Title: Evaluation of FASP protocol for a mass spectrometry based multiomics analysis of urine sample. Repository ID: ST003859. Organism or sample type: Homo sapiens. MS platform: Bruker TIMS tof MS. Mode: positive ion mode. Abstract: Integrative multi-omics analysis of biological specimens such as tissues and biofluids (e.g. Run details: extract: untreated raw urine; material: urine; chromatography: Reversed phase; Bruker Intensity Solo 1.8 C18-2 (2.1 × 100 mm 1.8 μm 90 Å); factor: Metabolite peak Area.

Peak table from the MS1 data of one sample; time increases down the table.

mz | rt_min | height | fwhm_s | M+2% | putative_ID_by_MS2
360.318 | 0.05 | 5.0e4 | 1 | 3 |
301.207 | 0.05 | 3.9e4 | 1 | - |
329.238 | 0.05 | 3.0e4 | 1 | - |
409.156 | 0.05 | 2.9e4 | 2 | 5 |
437.180 | 0.05 | 2.1e4 | 1 | - |
375.245 | 0.05 | 2.1e4 | 2 | - |
685.426 | 0.05 | 1.9e4 | 1 | 13 |
270.974 | 0.05 | 1.7e4 | 4 | - |
393.292 | 0.05 | 1.6e4 | 1 | - |
465.211 | 0.05 | 1.5e4 | 1 | - |
301.137 | 0.05 | 1.4e4 | 2 | - |
331.220 | 0.05 | 1.2e4 | 2 | - |
641.140 | 0.05 | 1.1e4 | 1 | - |
419.271 | 0.05 | 9.8e3 | 2 | - |
413.260 | 0.05 | 2.0e4 | 1 | 5 |
245.132 | 0.05 | 1.1e5 | 2 | 2 |
289.158 | 0.05 | 7.6e4 | 2 | - |
363.925 | 0.06 | 1.5e4 | 3 | - |
231.117 | 0.06 | 1.1e4 | 2 | - |
566.881 | 0.06 | 1.2e5 | 3 | - |
702.853 | 0.06 | 1.1e5 | 4 | 5 |
634.867 | 0.06 | 8.8e4 | 3 | 4 |
770.840 | 0.06 | 8.4e4 | 4 | - |
906.813 | 0.06 | 5.1e4 | 4 | - |
1008.793 | 0.06 | 1.4e4 | 3 | - |
430.908 | 0.06 | 2.2e5 | 3 | 3 |
362.921 | 0.06 | 2.2e5 | 3 | - |
498.894 | 0.06 | 1.0e5 | 3 | 4 |
158.962 | 0.06 | 7.4e4 | 3 | - |
294.935 | 0.06 | 4.0e4 | 3 | - |
974.799 | 0.06 | 3.5e4 | 4 | 4 |
839.328 | 0.06 | 1.0e4 | 3 | - |
226.948 | 0.07 | 4.8e5 | 3 | - |
90.975 | 0.07 | 1.7e5 | 2 | - |
736.847 | 0.07 | 2.3e4 | 3 | - |
838.826 | 0.07 | 7.7e4 | 4 | - |
804.833 | 0.07 | 3.3e4 | 3 | - |
1110.773 | 0.07 | 1.8e4 | 3 | - |
1076.779 | 0.07 | 1.2e4 | 3 | - |
567.884 | 0.07 | 1.1e4 | 3 | - |
1042.786 | 0.07 | 2.5e4 | 4 | - |
805.335 | 0.07 | 1.1e4 | 3 | - |
872.820 | 0.07 | 3.2e4 | 3 | - |
940.806 | 0.07 | 2.1e4 | 3 | - |
56.964 | 0.71 | 1.7e4 | 5 | - |
68.981 | 0.72 | 3.5e4 | 5 | - |
303.023 | 0.72 | 2.7e4 | 6 | 30 |
71.951 | 0.72 | 2.5e4 | 6 | - |
127.022 | 0.73 | 2.6e4 | 6 | - |
142.999 | 0.73 | 2.0e4 | 6 | - |
86.992 | 0.73 | 1.4e4 | 5 | - |
84.959 | 0.74 | 7.7e4 | 5 | 1 |
243.016 | 0.74 | 2.2e4 | 5 | - |
242.992 | 0.74 | 1.9e4 | 6 | - |
241.001 | 0.74 | 1.7e4 | 5 | - |
83.033 | 0.74 | 1.5e4 | 5 | 13 |
182.960 | 0.74 | 1.5e4 | 5 | - |
129.038 | 0.74 | 9.9e3 | 7 | - |
214.914 | 0.75 | 6.4e4 | 6 | 2 |
198.937 | 0.75 | 5.4e4 | 5 | 17 |
258.969 | 0.75 | 2.7e4 | 5 | 17 |
256.978 | 0.75 | 2.2e4 | 5 | - |
328.893 | 0.75 | 1.8e4 | 6 | 18 |
442.872 | 0.75 | 1.4e4 | 5 | 35 |
274.946 | 0.75 | 1.1e4 | 5 | 10 |
312.916 | 0.75 | 1.0e4 | 5 | 24 |
258.994 | 0.76 | 1.5e4 | 6 | - |
458.849 | 0.76 | 1.4e4 | 5 | 20 |
344.870 | 0.76 | 1.2e4 | 6 | - |
418.872 | 0.81 | 1.1e4 | 5 | 21 |
288.916 | 0.82 | 3.9e4 | 6 | 12 |
90.975 | 0.82 | 1.1e4 | 6 | - |
304.890 | 0.83 | 4.8e4 | 5 | 17 |
320.864 | 0.83 | 3.2e4 | 5 | 21 |
440.863 | 0.83 | 1.8e4 | 5 | 20 |
424.889 | 0.83 | 1.6e4 | 5 | - |
456.837 | 0.83 | 1.2e4 | 4 | 18 |
272.941 | 0.83 | 1.2e4 | 6 | - |
226.948 | 0.84 | 2.3e4 | 5 | - |
242.922 | 0.85 | 4.7e4 | 5 | 9 |
258.896 | 0.85 | 4.6e4 | 4 | 16 |
274.869 | 0.85 | 2.1e4 | 4 | 24 |
38.963 | 0.86 | 6.0e4 | 12 | - |
122.923 | 0.86 | 2.8e4 | 4 | - |
189.157 | 0.88 | 1.1e4 | 7 | - | C9H21N2O2+
264.841 | 0.89 | 1.4e4 | 3 | - |
232.894 | 0.89 | 1.3e4 | 5 | - |
80.947 | 0.91 | 1.4e4 | 14 | - |
96.920 | 0.91 | 1.1e4 | 13 | - |
112.894 | 0.92 | 7.5e4 | 11 | - |
114.891 | 0.92 | 3.3e4 | 11 | - |
219.023 | 1.07 | 1.2e4 | 8 | - |
152.020 | 1.13 | 5.7e4 | 6 | 9 |
162.110 | 1.13 | 1.2e4 | 8 | - | C7H16NO3+
265.077 | 1.15 | 6.2e4 | 6 | 8 |
249.104 | 1.16 | 7.5e4 | 7 | - |
362.161 | 1.16 | 1.1e4 | 5 | - |
136.046 | 1.17 | 4.0e4 | 8 | - |
114.064 | 1.18 | 7.5e4 | 7 | - | C4H8N3O+
44.049 | 1.19 | 1.8e4 | 7 | - |
227.122 | 1.22 | 3.7e4 | 8 | - |
138.053 | 1.25 | 1.1e4 | 14 | - | C7H8NO2+
229.126 | 1.27 | 2.3e4 | 6 | 2 | C9H17N4O3+
203.147 | 1.28 | 5.3e4 | 7 | - | C8H19N4O2+
144.100 | 1.36 | 2.4e4 | 10 | - |
365.100 | 1.36 | 1.8e4 | 14 | - |
229.115 | 1.46 | 9.2e4 | 12 | - |
70.064 | 1.46 | 3.0e4 | 11 | - |
259.089 | 1.49 | 2.5e4 | 9 | - |
230.118 | 1.49 | 1.2e4 | 11 | - |
127.048 | 1.49 | 1.0e4 | 9 | - | C5H7N2O2+
274.088 | 1.50 | 1.1e4 | 22 | - |
212.100 | 1.52 | 4.2e4 | 10 | - | C9H14N3O3+
124.085 | 1.52 | 1.0e4 | 10 | - |
160.131 | 1.54 | 1.3e4 | 9 | - | C8H18NO2+
203.136 | 1.57 | 5.4e4 | 10 | 2 | C9H19N2O3+
242.012 | 1.59 | 1.1e4 | 17 | - | C6H12NO5S2+
231.167 | 1.60 | 1.2e4 | 9 | - |
86.095 | 1.68 | 1.9e4 | 8 | - |
217.151 | 1.70 | 1.6e5 | 10 | 1 |
84.080 | 1.74 | 2.3e4 | 8 | - |
217.126 | 1.75 | 1.3e5 | 9 | 5 |
269.121 | 1.77 | 9.5e4 | 9 | - | C11H16N4O4 [M+H]+
156.075 | 1.77 | 1.2e4 | 9 | - |
85.027 | 1.78 | 4.7e4 | 7 | - |
278.119 | 1.78 | 1.5e4 | 10 | - |
204.120 | 1.80 | 1.4e5 | 10 | 2 | C9H18NO4+
60.080 | 1.80 | 1.9e4 | 9 | - |
270.124 | 1.80 | 1.5e4 | 9 | - |
209.053 | 1.92 | 6.1e4 | 17 | - |
245.073 | 1.92 | 3.8e4 | 16 | - | C9H13N2O6+
155.043 | 1.92 | 1.4e4 | 15 | - |
179.043 | 1.92 | 1.4e4 | 15 | - |
267.055 | 1.93 | 3.5e4 | 17 | - |
142.084 | 1.94 | 1.3e4 | 21 | - | C7H12NO2+
191.042 | 1.95 | 1.6e4 | 14 | - |
344.140 | 1.99 | 1.6e4 | 17 | 4 |
357.045 | 2.00 | 1.1e4 | 14 | - |
181.069 | 2.12 | 3.1e4 | 14 | - | C7H9N4O2+
261.141 | 2.13 | 1.4e4 | 18 | - |
199.080 | 2.13 | 1.4e4 | 14 | - |
286.136 | 2.14 | 7.2e4 | 4 | 2 |
247.136 | 2.14 | 1.3e4 | 3 | - |
351.153 | 2.14 | 1.1e4 | 6 | 4 |
188.100 | 2.14 | 1.9e4 | 9 | - |
126.064 | 2.14 | 1.6e4 | 3 | - |
230.122 | 2.14 | 1.5e4 | 3 | - |
154.095 | 2.14 | 1.1e4 | 4 | - |
229.151 | 2.15 | 7.3e5 | 6 | 2 |
70.064 | 2.15 | 4.5e4 | 5 | - |
96.043 | 2.15 | 2.1e4 | 3 | - |
84.080 | 2.15 | 1.5e4 | 4 | - |
229.579 | 2.15 | 1.3e4 | 5 | - |
247.126 | 2.17 | 1.1e4 | 4 | - |
190.116 | 2.17 | 1.0e4 | 5 | - |
282.116 | 2.18 | 2.4e5 | 4 | 2 |
150.075 | 2.18 | 7.8e4 | 4 | - |
302.083 | 2.19 | 3.5e4 | 5 | 4 |
72.080 | 2.20 | 1.6e4 | 8 | - |
126.053 | 2.20 | 1.0e4 | 5 | - |
220.116 | 2.21 | 2.0e4 | 5 | - |
215.136 | 2.21 | 1.3e4 | 16 | - |
341.042 | 2.22 | 1.4e4 | 9 | 11 |
169.033 | 2.23 | 1.6e5 | 10 | - | C5H5N4O3+
361.057 | 2.23 | 2.5e4 | 8 | - |
337.059 | 2.23 | 1.3e4 | 8 | - | C10H9N8O6+
61.039 | 2.26 | 3.2e4 | 11 | - |
210.058 | 2.27 | 3.3e4 | 10 | 3 |
166.070 | 2.29 | 2.2e4 | 7 | - |
262.125 | 2.30 | 5.1e4 | 8 | 3 |
130.048 | 2.33 | 3.0e4 | 13 | - |
215.013 | 2.35 | 3.4e4 | 18 | - |
137.044 | 2.36 | 2.1e4 | 8 | - |
346.119 | 2.39 | 4.3e4 | 9 | 3 |
235.115 | 2.45 | 1.7e4 | 12 | 3 |
231.142 | 2.53 | 2.8e4 | 15 | - |
202.116 | 2.63 | 3.2e4 | 53 | - | C8H16N3O3+
469.099 | 2.71 | 2.4e4 | 22 | 11 |
262.125 | 2.87 | 1.0e4 | 19 | - |
182.079 | 3.10 | 3.0e4 | 19 | - | C9H12NO3+
204.131 | 3.10 | 1.4e4 | 18 | - |
240.106 | 3.35 | 1.6e4 | 21 | - |
256.089 | 3.38 | 1.1e4 | 21 | - |
286.052 | 3.46 | 1.1e4 | 22 | - |
304.062 | 3.47 | 1.7e4 | 23 | - |
344.054 | 3.47 | 1.2e4 | 24 | - |
276.067 | 3.47 | 1.0e4 | 23 | - |
322.072 | 3.49 | 2.8e4 | 24 | - | C11H16NO10+
300.151 | 3.55 | 4.1e4 | 10 | - |
324.067 | 3.60 | 1.2e4 | 27 | - |
241.151 | 3.65 | 4.3e4 | 106 | - | C12H21N2O3+
358.156 | 3.65 | 2.5e4 | 21 | 4 |
274.099 | 3.77 | 1.1e4 | 48 | - |
218.136 | 3.85 | 3.0e4 | 18 | 2 |
245.157 | 4.29 | 2.0e4 | 23 | - | C10H21N4O3+
182.078 | 4.42 | 1.0e4 | 31 | - |
262.034 | 4.43 | 5.9e4 | 31 | - |
216.029 | 4.43 | 2.9e4 | 28 | - |
221.089 | 4.44 | 2.1e4 | 11 | 3 | C11H13N2O3+
203.079 | 4.44 | 1.8e4 | 10 | - | C11H11N2O2+
